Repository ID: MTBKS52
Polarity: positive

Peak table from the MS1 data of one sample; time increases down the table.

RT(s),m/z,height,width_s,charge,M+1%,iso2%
1067,602.550,8.1e1,10,-,-,-
1067,589.522,6.4e1,4,-,-,-
1067,547.481,4.1e1,6,-,-,-
1068,512.497,6.0e1,2,-,-,-
1068,643.569,5.9e1,5,-,-,-
1068,587.511,5.4e1,2,-,-,-
1068,611.610,5.0e1,4,-,-,-
1068,503.421,1.8e1,4,-,-,-
1069,462.814,7.4e1,3,-,-,-
1069,445.789,7.1e1,3,-,-,-
1069,598.666,2.0e1,4,-,-,-
1070,138.969,6.7e1,3,-,-,-
1070,287.872,5.4e1,4,-,-,-
1070,375.784,5.4e1,3,-,-,-
1070,139.925,4.9e1,3,-,-,-
1070,422.779,4.2e1,2,-,-,-
1070,244.873,3.7e1,3,-,-,-
1070,169.975,6.4e1,11,-,-,-
1070,183.959,5.5e1,4,-,-,-
1071,142.962,7.1e1,16,-,-,-
1071,159.963,4.9e1,3,-,-,-
1071,286.882,4.1e1,5,-,-,-
1071,169.971,7.2e1,4,-,-,-
1071,140.949,3.4e1,3,-,-,-
1071,163.987,3.3e1,2,-,-,-
1072,114.964,5.2e1,3,-,-,-
1072,358.800,4.6e1,4,-,-,-
1072,176.959,2.6e1,6,-,-,-
1072,109.016,1.9e1,3,-,-,-
1072,213.882,7.3e1,6,-,-,-
1072,239.884,6.9e1,4,-,-,-
1072,397.769,1.9e1,4,-,-,-
1072,130.000,1.4e1,4,-,-,-
1073,446.705,3.0e1,5,-,-,-
1073,469.697,1.4e1,4,-,-,-
1073,174.949,4.9e1,3,-,-,-
1074,301.881,2.4e1,5,-,-,-
1074,277.857,1.8e1,6,-,-,-
1074,102.501,1.4e1,6,-,-,-
1075,112.955,7.6e1,10,-,-,-
1075,145.930,5.3e1,6,-,-,-
1075,126.964,2.9e1,3,-,-,-
1075,122.958,1.5e1,6,-,-,-
1075,453.769,4.9e1,3,-,-,-
1075,156.964,4.9e1,10,-,-,-
1075,408.770,4.2e1,12,-,-,-
1075,125.963,3.1e1,5,-,-,-
1075,163.984,2.1e1,5,-,-,-
1075,140.987,2.0e1,5,-,-,-
1075,111.516,1.6e1,7,-,-,-
1076,114.966,6.9e1,5,-,-,-
1076,246.857,5.1e1,4,-,-,-
1076,287.879,4.2e1,3,-,-,-
1076,110.515,3.7e1,10,-,-,-
1076,143.953,3.6e1,6,-,-,-
1076,138.991,2.3e1,3,-,-,-
1076,109.019,1.7e1,11,-,-,-
1077,147.964,6.6e1,12,-,-,-
1077,171.990,5.6e1,10,-,-,-
1077,147.966,6.9e1,6,-,-,-
1077,210.917,6.0e1,8,-,-,-
1077,414.741,5.4e1,4,-,-,-
1077,310.842,4.8e1,3,-,-,-
1077,236.943,3.4e1,7,-,-,-
1077,134.473,1.5e1,3,-,-,-
1078,309.836,3.7e1,9,-,-,-
1078,145.926,3.6e1,4,-,-,-
1078,455.765,3.2e1,7,-,-,-
1078,125.969,2.0e1,5,-,-,-
1078,537.691,1.8e1,8,-,-,-
1078,124.956,1.7e1,4,-,-,-
1079,125.467,2.4e1,9,-,-,-
1079,194.923,2.3e1,2,-,-,-
1079,191.928,2.1e1,5,-,-,-
1079,345.826,1.9e1,4,-,-,-
1079,350.858,3.2e1,6,-,-,-
1079,574.673,1.7e1,3,-,-,-
1080,386.822,5.5e1,7,-,-,-
1080,185.956,5.0e1,6,-,-,-
1080,456.752,1.5e1,5,-,-,-
1080,385.818,7.5e1,9,-,-,-
1080,338.835,6.1e1,10,-,-,-
1080,131.967,2.5e1,5,-,-,-
1080,191.921,2.3e1,4,-,-,-
1080,426.836,1.9e1,4,-,-,-
1080,547.702,1.7e1,5,-,-,-
1081,139.961,5.9e1,12,-,-,-
1081,133.966,2.5e1,10,-,-,-
1081,363.787,1.9e1,7,-,-,-
1081,103.956,1.6e1,7,-,-,-
1081,249.382,2.9e1,6,-,-,-
1081,153.944,1.7e1,3,-,-,-
1082,334.864,7.7e1,9,-,-,-
1082,149.947,3.3e1,7,-,-,-
1082,503.752,2.1e1,7,-,-,-
1083,414.734,5.3e1,15,-,-,-
1083,146.976,2.9e1,4,-,-,-
1083,140.958,2.3e1,5,-,-,-
1083,382.782,1.5e1,4,-,-,-
1083,310.843,5.7e1,5,-,-,-
1083,117.955,1.6e1,6,-,-,-
1084,112.014,3.2e1,5,-,-,-
1084,490.708,2.4e1,3,-,-,-
1084,134.474,1.8e1,4,-,-,-
1084,350.867,1.8e1,5,-,-,-
1085,114.963,6.7e1,19,-,-,-
1085,293.836,4.9e1,7,-,-,-
1085,386.828,3.1e1,7,-,-,-
1086,287.880,5.5e1,7,-,-,-
1086,140.955,2.1e1,8,-,-,-
1086,453.777,1.4e1,5,-,-,-
1086,144.932,1.5e1,10,-,-,-
1087,185.958,2.4e1,7,-,-,-
1087,416.742,1.4e1,4,-,-,-
1087,115.966,4.8e1,8,-,-,-
1088,334.868,5.6e1,6,-,-,-
1088,415.752,2.4e1,4,-,-,-
1088,111.969,7.3e1,9,-,-,-
1088,143.954,3.7e1,5,-,-,-
1088,263.860,3.5e1,3,-,-,-
1089,139.963,5.8e1,7,-,-,-
1089,276.885,1.8e1,3,-,-,-
1089,143.957,3.9e1,17,-,-,-
1089,410.757,2.4e1,5,-,-,-
1090,117.927,1.9e1,6,-,-,-
1090,363.785,2.8e1,8,-,-,-
1091,153.941,1.6e1,5,-,-,-
1092,140.965,1.8e1,6,-,-,-
1092,139.960,4.9e1,10,-,-,-
1093,156.965,1.7e1,3,-,-,-
1094,143.953,3.7e1,9,-,-,-
1094,276.891,2.2e1,5,-,-,-
1095,159.967,5.0e1,3,-,-,-
1095,149.945,1.9e1,5,-,-,-
1096,287.878,2.9e1,7,-,-,-
1097,114.967,4.2e1,4,-,-,-
1097,234.942,2.9e1,3,-,-,-
1098,246.856,6.9e1,4,-,-,-
1098,111.018,2.3e1,6,-,-,-
1098,408.773,2.1e1,3,-,-,-
1098,303.881,1.4e1,6,-,-,-
1099,338.840,3.4e1,9,-,-,-
1099,135.944,1.4e1,10,-,-,-
1100,415.747,1.4e1,6,-,-,-
1102,114.962,4.9e1,5,-,-,-
1102,145.931,4.3e1,5,-,-,-
1102,275.881,1.6e1,4,-,-,-
1103,128.949,6.7e1,49,-,-,-
1103,117.933,2.8e1,7,-,-,-
1104,259.886,1.7e1,4,-,-,-
1104,146.937,1.6e1,4,-,-,-
1105,408.772,1.8e1,4,-,-,-
1106,182.974,3.1e1,5,-,-,-
1106,114.965,2.9e1,5,-,-,-
1106,117.935,3.3e1,5,-,-,-
1107,193.915,4.1e1,5,-,-,-
1107,143.955,3.8e1,17,-,-,-
1108,246.860,2.9e1,4,-,-,-
1108,112.954,2.1e1,8,-,-,-
1108,140.953,1.5e1,4,-,-,-
1109,142.956,3.5e1,6,-,-,-
1110,156.965,1.4e1,10,-,-,-
1111,135.942,2.2e1,6,-,-,-
1111,114.961,2.8e1,8,-,-,-
1116,186.955,3.9e1,3,-,-,-
1116,408.779,1.4e1,4,-,-,-
1117,117.933,3.4e1,16,-,-,-
1118,114.965,2.3e1,4,-,-,-
1119,145.930,5.1e1,8,-,-,-
1119,159.964,2.7e1,6,-,-,-
1120,246.859,1.8e1,6,-,-,-
1121,139.962,3.1e1,7,-,-,-
1121,135.941,2.1e1,9,-,-,-
1122,130.965,5.6e1,5,1,14,-
1122,193.920,2.4e1,5,-,-,-
1123,246.854,2.8e1,5,-,-,-
1123,112.952,1.5e1,4,-,-,-
1124,100.930,1.5e1,12,-,-,-
1124,107.950,2.1e1,8,-,-,-
1125,142.957,3.3e1,13,-,-,-
1126,139.959,2.6e1,6,-,-,-
1127,118.940,5.0e1,16,1,11,-
1127,186.954,3.1e1,3,-,-,-
1127,146.932,2.3e1,9,-,-,-
1128,193.923,1.5e1,5,-,-,-
1130,143.955,4.3e1,9,-,-,-
1131,258.880,2.6e1,6,-,-,-
1131,118.938,4.6e1,16,-,-,-
1132,145.929,4.1e1,12,-,-,-
1133,146.929,1.8e1,4,-,-,-
1134,159.957,1.4e1,6,-,-,-
1134,143.953,3.2e1,5,-,-,-
1135,135.940,2.7e1,6,-,-,-
1135,139.957,2.0e1,4,-,-,-
1135,163.938,1.9e1,8,-,-,-
1135,114.963,1.9e1,8,-,-,-
1137,107.952,1.6e1,5,-,-,-
1140,112.951,1.4e1,3,-,-,-
1141,186.951,2.7e1,7,-,-,-
1142,258.879,2.4e1,7,-,-,-
